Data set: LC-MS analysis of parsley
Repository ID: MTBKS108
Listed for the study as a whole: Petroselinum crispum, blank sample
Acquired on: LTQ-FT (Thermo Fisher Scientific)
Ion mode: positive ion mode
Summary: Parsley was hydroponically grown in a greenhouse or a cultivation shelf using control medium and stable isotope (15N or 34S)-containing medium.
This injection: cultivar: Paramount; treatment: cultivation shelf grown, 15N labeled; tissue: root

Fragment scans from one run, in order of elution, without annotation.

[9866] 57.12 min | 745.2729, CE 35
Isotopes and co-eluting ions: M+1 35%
peaks <- data.frame(mz = c(259.1511, 385.3672, 417.3694, 449.2744, 493.2657, 511.2574, 579.1958, 595.5146, 596.5756, 597.3821, 613.5803, 614.5197, 615.4345, 651.2469, 668.5071, 669.4952, 709.4879, 726.4455, 727.3604),
  intensity = c(1, 1, 2, 3, 3, 2, 4, 2, 15, 55, 2, 11, 16, 5, 1, 3, 2, 26, 100))

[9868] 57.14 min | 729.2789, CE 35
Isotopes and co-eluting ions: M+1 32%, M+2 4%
peaks <- data.frame(mz = c(301.2195, 419.3297, 420.4033, 581.3231, 598.4603, 599.2874, 610.6256, 611.4241, 653.3532, 710.4687, 711.5137),
  intensity = c(5, 100, 2, 14, 2, 6, 1, 6, 3, 1, 3))

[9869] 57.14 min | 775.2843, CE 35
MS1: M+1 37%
peaks <- data.frame(mz = c(419.2087, 507.4421, 523.2945, 531.4047, 573.3555, 577.4327, 591.3771, 595.2520, 608.2041, 609.4088, 613.3968, 626.8039, 627.4543, 638.6818, 639.4670, 644.6950, 645.4266, 681.5638, 699.4047, 721.4438, 724.3056, 725.4743, 738.4997, 739.3228, 742.6735, 743.4918, 756.6115, 757.3693),
  intensity = c(2, 1, 2, 2, 4, 2, 4, 5, 2, 18, 4, 21, 44, 3, 9, 2, 7, 5, 8, 6, 2, 10, 2, 7, 4, 11, 27, 100))

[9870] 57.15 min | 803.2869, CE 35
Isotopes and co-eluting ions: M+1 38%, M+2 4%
peaks <- data.frame(mz = c(275.2735, 277.1356, 347.2145, 381.3470, 421.1492, 477.4059, 491.3063, 493.3152, 509.2094, 511.2901, 527.1907, 551.3773, 578.4744, 579.3893, 595.4252, 597.2532, 636.5480, 637.4857, 654.5380, 655.4133, 671.7653, 672.4260, 673.3592, 727.3915, 766.5087, 767.4309, 784.3769, 785.4606),
  intensity = c(5, 3, 10, 6, 2, 3, 7, 4, 8, 4, 4, 3, 2, 12, 3, 7, 4, 19, 26, 89, 6, 23, 38, 5, 3, 10, 35, 100))

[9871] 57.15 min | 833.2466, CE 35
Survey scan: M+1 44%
peaks <- data.frame(mz = c(271.0906, 313.2419, 355.1860, 433.1614, 475.1624, 501.3577, 519.2118, 520.1474, 543.2661, 585.3182, 627.4344, 671.3553, 684.3248, 685.4283, 702.6182, 703.4683, 800.2991, 801.5003, 814.3835, 815.3950),
  intensity = c(68, 3, 1, 7, 5, 2, 100, 1, 1, 7, 2, 2, 1, 2, 3, 4, 2, 3, 3, 5))

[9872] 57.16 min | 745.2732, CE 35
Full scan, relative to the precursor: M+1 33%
peaks <- data.frame(mz = c(259.1999, 417.3930, 435.3623, 449.3089, 492.7720, 493.4423, 509.4799, 511.1639, 579.4067, 595.8039, 596.6340, 597.4663, 613.4111, 614.2946, 615.4098, 650.3331, 651.4188, 668.4300, 669.4459, 683.3846, 708.5861, 709.4157, 726.4861, 727.4650),
  intensity = c(2, 1, 1, 4, 1, 3, 1, 2, 3, 5, 17, 71, 2, 11, 26, 2, 6, 3, 2, 1, 1, 2, 36, 100))

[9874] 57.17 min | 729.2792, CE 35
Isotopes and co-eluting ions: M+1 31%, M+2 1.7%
peaks <- data.frame(mz = c(301.2799, 419.2942, 420.3497, 580.9199, 581.5372, 599.0908, 610.5440, 611.4787, 653.5036, 711.4391),
  intensity = c(5, 100, 3, 4, 10, 7, 2, 6, 2, 2))

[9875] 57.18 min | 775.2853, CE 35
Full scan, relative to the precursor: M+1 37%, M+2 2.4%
peaks <- data.frame(mz = c(419.3344, 449.3708, 465.0498, 507.2892, 549.4042, 573.2160, 591.2026, 595.2811, 608.5334, 609.4523, 613.4124, 627.2810, 638.2797, 639.4081, 644.2059, 645.3923, 680.7747, 681.5324, 699.5026, 720.4125, 721.3208, 725.2902, 738.8697, 739.4783, 742.6241, 743.4601, 756.4885, 757.3543),
  intensity = c(2, 1, 2, 1, 1, 3, 3, 4, 3, 16, 3, 67, 2, 9, 2, 6, 1, 3, 5, 1, 3, 7, 2, 6, 2, 12, 19, 100))

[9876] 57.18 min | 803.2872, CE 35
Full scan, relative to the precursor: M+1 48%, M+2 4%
peaks <- data.frame(mz = c(275.2220, 277.2277, 347.3185, 381.3014, 455.3790, 477.3493, 491.3065, 493.3170, 509.2802, 551.3410, 578.5903, 579.3084, 596.6785, 597.4153, 636.3128, 637.4747, 654.4780, 655.4202, 671.2723, 672.3420, 673.3630, 709.3980, 726.2823, 727.3989, 766.6291, 767.5465, 784.3722, 785.4708),
  intensity = c(6, 3, 6, 2, 3, 3, 8, 4, 8, 5, 3, 10, 3, 5, 3, 19, 25, 86, 3, 21, 38, 4, 4, 7, 4, 16, 40, 100))

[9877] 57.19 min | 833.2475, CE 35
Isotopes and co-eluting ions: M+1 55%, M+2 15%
peaks <- data.frame(mz = c(271.1700, 313.1903, 433.1760, 475.0875, 483.1225, 501.1060, 519.2275, 585.3179, 671.5113, 685.3477, 703.4863, 757.3923, 800.4957, 801.3611, 814.3911, 815.3613),
  intensity = c(73, 2, 10, 3, 1, 1, 100, 6, 1, 3, 4, 1, 1, 2, 3, 5))

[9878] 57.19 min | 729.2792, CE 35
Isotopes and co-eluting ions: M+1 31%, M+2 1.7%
peaks <- data.frame(mz = c(301.2162, 311.2106, 419.3389, 420.3428, 581.3876, 582.4509, 599.3044, 600.3017, 611.3890, 612.3829, 653.3594, 711.4116),
  intensity = c(5, 1, 100, 22, 12, 3, 7, 1, 8, 2, 3, 2))

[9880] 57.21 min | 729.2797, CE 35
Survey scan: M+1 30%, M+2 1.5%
peaks <- data.frame(mz = c(301.3363, 311.1678, 419.3404, 420.2922, 580.7829, 581.3882, 599.2606, 610.4507, 611.4402, 653.3987, 711.4810),
  intensity = c(5, 1, 100, 3, 3, 10, 6, 1, 8, 3, 2))
